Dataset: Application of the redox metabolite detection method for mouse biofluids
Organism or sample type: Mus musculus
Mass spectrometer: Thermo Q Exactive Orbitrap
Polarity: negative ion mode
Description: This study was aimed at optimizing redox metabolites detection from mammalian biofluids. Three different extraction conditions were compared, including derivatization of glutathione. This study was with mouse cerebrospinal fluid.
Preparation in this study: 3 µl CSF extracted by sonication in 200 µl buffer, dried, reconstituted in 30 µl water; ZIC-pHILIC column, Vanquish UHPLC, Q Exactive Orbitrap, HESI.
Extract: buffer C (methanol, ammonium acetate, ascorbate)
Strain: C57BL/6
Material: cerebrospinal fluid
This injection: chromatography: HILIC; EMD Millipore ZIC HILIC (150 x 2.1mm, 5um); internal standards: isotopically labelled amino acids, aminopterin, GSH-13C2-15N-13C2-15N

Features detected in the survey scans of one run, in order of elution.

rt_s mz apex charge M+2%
1182 314.918 4.0e4 - -
1182 269.928 3.4e4 - -
1182 84.991 3.3e4 - -
1182 400.896 3.2e4 - -
1182 454.351 3.1e4 - -
1182 580.814 3.1e4 - -
1182 96.009 2.4e4 - -
1182 157.051 2.3e4 - -
1182 151.076 2.0e4 - -
1182 249.170 2.0e4 - -
1182 294.179 1.9e4 - -
1182 865.727 1.8e4 - -
1182 168.962 1.7e4 - -
1183 348.388 1.5e5 2 -
1183 732.095 1.1e5 - -
1183 343.897 5.9e4 - -
1183 739.762 5.0e4 - -
1183 896.041 4.8e4 - -
1183 614.803 4.2e4 - -
1183 158.989 3.1e4 - -
1183 683.777 3.1e4 - -
1183 183.984 2.7e4 - -
1183 159.066 2.5e4 - -
1183 173.082 2.4e4 - -
1183 151.051 2.3e4 - -
1183 653.796 2.2e4 - -
1183 270.929 2.2e4 - -
1183 523.820 2.2e4 - -
1183 86.025 1.8e4 - -
1185 789.408 1.6e5 - -
1185 453.850 1.5e5 - -
1185 803.407 5.1e4 - -
1185 874.051 4.2e4 - -
1185 754.755 4.1e4 - -
1185 140.984 3.5e4 - -
1185 400.841 3.4e4 - -
1185 940.693 3.0e4 - -
1185 356.904 2.9e4 - -
1185 234.158 2.1e4 - -
1185 609.791 2.1e4 - -
1185 904.202 2.0e4 - -
1185 144.030 1.9e4 - -
1185 213.143 1.9e4 - -
1185 944.694 1.8e4 - -
1185 227.071 1.7e4 - -
1186 207.953 1.0e5 - -
1186 719.266 8.5e4 - -
1186 188.931 5.3e4 - -
1186 684.781 3.5e4 - -
1186 931.362 3.1e4 - -
1186 979.681 2.1e4 - -
1186 143.035 1.9e4 - -
1186 166.066 1.8e4 - -
1186 326.188 1.7e4 - -
1188 951.695 3.2e4 - -
1188 966.350 3.2e4 - -
1188 223.134 1.7e4 - -
1189 909.371 5.4e4 - -
1189 696.774 5.0e4 - -
1189 116.929 2.8e4 - -
1189 651.793 2.5e4 - -
1189 598.810 2.3e4 - -
1189 97.030 2.0e4 - -
1189 163.077 1.9e4 - -
1189 166.051 1.8e4 - -
1191 864.723 9.7e4 - -
1191 873.717 7.5e4 - -
1191 951.192 4.8e4 - -
1191 768.086 2.7e4 - -
1191 732.763 2.7e4 - -
1191 151.076 2.2e4 - -
1192 182.010 2.7e4 - -
1192 295.406 2.2e4 - -
1192 715.756 2.1e4 - -
1194 394.965 1.4e5 - -
1194 336.889 2.2e4 - -
1194 609.790 2.1e4 - -
1194 212.002 2.0e4 - -
1194 492.845 1.8e4 - -
1194 105.056 1.8e4 - -
1195 154.087 2.6e4 - -
1195 931.360 2.1e4 - -
1195 631.797 2.0e4 - -
1195 515.831 1.9e4 - -
1195 233.191 1.8e4 - -
1195 265.164 1.8e4 - -
1197 789.743 4.0e4 - -
1197 419.867 2.8e4 - -
1197 168.013 2.5e4 - -
1197 133.066 2.2e4 - -
1197 297.153 1.8e4 - -
1198 439.863 6.5e4 - -
1198 386.881 5.3e4 - -
1198 523.820 4.2e4 - -
1198 808.064 3.9e4 - -
1198 93.019 3.6e4 - -
1198 450.842 3.6e4 - -
1198 894.703 3.5e4 - -
1198 932.698 2.8e4 - -
1198 178.096 2.5e4 - -
1198 860.720 2.4e4 - -
1198 149.061 1.7e4 - -
1200 394.965 1.1e5 - -
1200 397.860 5.6e4 - -
1200 576.803 3.7e4 - -
1200 505.834 3.7e4 - -
1200 843.387 3.3e4 - -
1200 788.739 3.1e4 - -
1200 735.752 3.0e4 - -
1200 865.377 2.7e4 - -
1200 126.020 2.3e4 - -
1200 409.868 2.3e4 - -
1200 947.680 2.2e4 - -
1200 578.815 2.1e4 - -
1200 97.030 2.0e4 - -
1201 682.771 3.6e4 - -
1201 885.699 4.8e4 - -
1201 938.679 4.5e4 - -
1201 417.856 3.7e4 - -
1201 503.824 3.5e4 - -
1201 914.029 3.4e4 - -
1201 905.695 3.2e4 - -
1201 495.835 2.3e4 - -
1201 228.205 2.2e4 - -
1201 277.144 1.7e4 - -
1201 568.814 1.7e4 - -
1201 423.871 1.7e4 - -
1203 291.895 4.4e4 - -
1203 662.772 2.1e4 - -
1203 356.885 1.9e4 - -
1203 693.765 8.5e4 1 -
1203 726.751 8.3e4 - -
1203 673.770 6.6e4 - -
1203 640.782 6.5e4 1 -
1203 852.714 5.9e4 - -
1203 779.735 5.6e4 - -
1203 311.891 5.5e4 - -
1203 364.874 5.4e4 - -
1203 478.858 5.0e4 - -
1203 832.716 4.0e4 - -
1203 958.678 3.5e4 - -
1203 384.876 2.9e4 - -
1203 127.040 2.6e4 - -
1203 403.875 2.6e4 - -
1203 629.786 2.2e4 - -
1203 924.682 1.9e4 - -
1203 96.985 1.8e4 - -
1204 620.785 5.9e4 1 -
1204 408.855 1.6e5 - -
1204 799.730 7.2e4 - -
1204 746.747 5.7e4 - -
1204 344.877 5.2e4 - -
1204 946.669 4.8e4 - -
1204 333.899 2.8e4 - -
1204 648.768 2.7e4 - -
1204 461.838 2.4e4 - -
1204 303.903 1.7e4 - -
1206 355.873 1.6e5 - -
1206 840.705 8.3e4 1 -
1206 701.752 3.2e4 - -
1206 556.807 3.0e4 - -
1206 194.082 3.0e4 - -
1206 754.736 2.6e4 - -
1206 587.798 2.4e4 - -
1206 787.722 2.4e4 - -
1206 531.807 2.2e4 - -
1206 860.702 2.1e4 - -
1206 674.272 2.0e4 - -
1206 249.171 2.0e4 - -
1206 511.810 2.0e4 - -
1206 518.850 1.9e4 - -
1206 575.789 1.9e4 - -
1206 157.051 1.8e4 - -
1207 681.756 2.0e4 - -
1207 637.774 1.7e4 - -
1207 522.806 1.0e5 - -
1207 375.869 1.0e5 - -
1207 734.738 8.0e4 - -
1207 567.802 4.6e4 - -
1207 668.765 3.0e4 - -
1207 418.867 2.0e4 - -
1207 105.056 1.7e4 - -
1209 456.835 1.4e5 - -
1209 628.773 1.1e5 1 -
1209 562.800 9.4e4 - -
1209 434.843 3.9e4 - -
1209 856.678 3.8e4 - -
1209 425.843 2.4e4 - -
1209 427.854 2.2e4 - -
1209 962.643 2.1e4 - -
1209 392.863 1.9e4 - -
1209 356.375 1.9e4 - -
1209 169.098 1.8e4 - -
1209 340.909 1.7e4 - -
1209 494.831 1.7e4 - -
1209 399.854 1.7e4 - -
1209 411.863 1.7e4 - -
1210 394.868 1.8e4 - -
1210 394.851 3.5e4 - -
1210 750.715 3.4e4 - -
1210 93.019 3.4e4 - -
1210 458.830 2.4e4 - -
1210 131.071 2.4e4 - -
1210 500.815 2.4e4 - -
1210 617.776 2.1e4 - -
1210 199.134 2.1e4 - -
1210 342.883 2.0e4 - -
1210 539.792 1.9e4 - -
1210 153.031 1.8e4 - -
1210 684.741 1.8e4 - -
1210 418.840 1.7e4 - -
1210 406.882 1.7e4 - -
1212 363.860 3.7e4 - -
1212 394.966 1.6e5 - -
1212 145.014 9.6e4 - -
1212 332.063 5.0e4 - -
1212 578.774 4.5e4 - -
1212 372.860 3.5e4 - -
1212 352.866 3.3e4 - -
1212 405.846 3.1e4 - -
1212 424.829 2.9e4 - -
1212 232.925 2.6e4 - -
1212 96.009 2.2e4 - -
1212 352.895 1.9e4 - -
1212 136.033 1.9e4 - -
1213 538.780 4.8e4 - -
1213 154.947 2.9e4 - -
1213 223.134 2.2e4 - -
1213 474.804 2.2e4 - -
1213 383.856 2.1e4 - -
1213 312.876 2.1e4 - -
1213 300.917 1.9e4 - -
1213 428.860 1.8e4 - -
1215 206.911 4.2e4 - -
1215 644.746 3.5e4 - -
1215 488.782 3.5e4 - -
1215 246.904 3.2e4 - -
1215 388.868 3.2e4 - -
1215 450.817 2.5e4 - -
1215 622.755 2.4e4 - -
1215 201.113 2.3e4 - -
1215 434.814 2.1e4 - -
1215 413.834 2.0e4 - -
1215 516.788 1.9e4 - -
1215 315.058 1.8e4 - -
1215 111.028 1.8e4 - -
1215 594.747 1.8e4 - -
1215 207.139 1.7e4 - -
1215 123.045 1.7e4 - -
1216 432.816 1.3e5 - -
1216 360.851 2.0e4 - -
1216 371.847 1.9e4 - -
1218 472.809 6.8e4 - -
1218 410.825 2.7e4 - -
1218 328.889 2.9e4 - -
1218 660.720 2.3e4 - -
1218 157.051 1.8e4 - -
1219 366.844 1.3e5 - -
1219 322.896 2.9e4 - -
1219 554.755 2.9e4 - -
1219 205.917 2.0e4 - -
1221 211.134 2.1e4 - -
1221 140.966 1.7e4 - -
1222 178.934 6.5e4 - -
1222 532.763 2.1e4 - -
1222 382.864 1.9e4 - -
1222 414.813 1.7e4 - -
1224 156.952 9.3e4 - -
1224 448.790 7.0e4 - -
1224 398.839 1.8e4 - -
1224 187.061 1.8e4 - -
1224 610.723 1.7e4 - -
1225 72.970 1.4e5 - -
1225 200.942 6.3e4 - -
1225 96.977 5.3e4 - -
1225 220.147 3.2e4 - -
1225 328.850 2.8e4 - -
1225 94.030 1.9e4 - -
1225 450.788 1.9e4 - -
1225 404.841 1.8e4 - -
1225 384.816 1.8e4 - -
1225 166.066 1.7e4 - -
1227 394.966 1.1e5 1 -
1227 177.029 2.7e4 - -
1227 224.083 2.5e4 - -
1227 134.047 2.3e4 - -
1227 97.030 1.8e4 - -
1227 74.025 1.8e4 - -
1227 676.699 1.7e4 - -
1227 304.861 1.7e4 - -
1227 294.135 1.7e4 - -
1228 466.791 1.8e4 - -
1228 326.852 1.7e5 - -
1228 342.826 1.0e5 - -
1228 368.842 2.1e4 - -
1230 382.818 7.9e4 - -
1230 464.764 3.9e4 - -
1230 182.010 2.9e4 - -
1230 278.852 2.6e4 - -
1230 238.859 2.3e4 - -
1230 166.051 2.2e4 - -
1230 277.145 1.8e4 - -
1231 222.885 5.5e4 - -
1231 154.916 3.7e4 - -
1231 216.916 2.5e4 - -
1231 344.824 2.4e4 - -
1231 466.762 1.8e4 - -
1231 130.051 1.8e4 - -
1231 199.134 1.7e4 - -
1233 360.827 3.0e4 - -
1233 504.756 2.6e4 - -
1233 304.870 1.9e4 - -
1233 166.044 1.8e4 - -
1233 156.940 1.7e4 - -
1235 160.949 1.1e5 - -
1235 276.854 8.6e4 - -
1235 358.800 3.5e4 - -
1235 262.878 3.0e4 - -
1235 134.047 2.3e4 - -
1235 168.013 2.1e4 - -
1235 133.066 1.9e4 - -
1235 227.071 1.9e4 - -
1235 173.118 1.7e4 - -
1236 236.861 7.8e4 - -
1236 398.792 3.7e4 - -
1236 570.729 2.9e4 - -
1236 139.976 2.9e4 - -
1236 426.799 2.8e4 - -
1236 112.999 1.9e4 - -
1236 262.903 1.9e4 - -
1236 151.051 1.8e4 - -
1238 118.958 4.7e4 - -
1238 95.986 3.7e4 - -
1238 125.024 2.5e4 - -
1238 298.877 2.3e4 - -
1238 249.171 2.0e4 - -
1238 211.134 1.9e4 - -
1239 198.905 3.3e4 - -
1239 216.931 3.3e4 - -
1239 254.863 2.7e4 - -
1239 442.773 2.3e4 - -
1241 250.919 3.7e4 - -
1241 233.191 2.3e4 - -
1241 152.989 1.9e4 - -
1242 212.075 1.9e4 - -
1244 238.889 8.0e4 - -
1244 270.893 4.0e4 - -
1245 394.965 1.5e5 - -
1245 278.882 3.0e4 - -
1245 232.925 2.4e4 - -
1245 320.835 1.8e4 - -
1248 96.977 5.7e4 - -
1248 166.066 1.9e4 - -
1253 134.047 2.4e4 - -
1253 294.179 1.9e4 - -
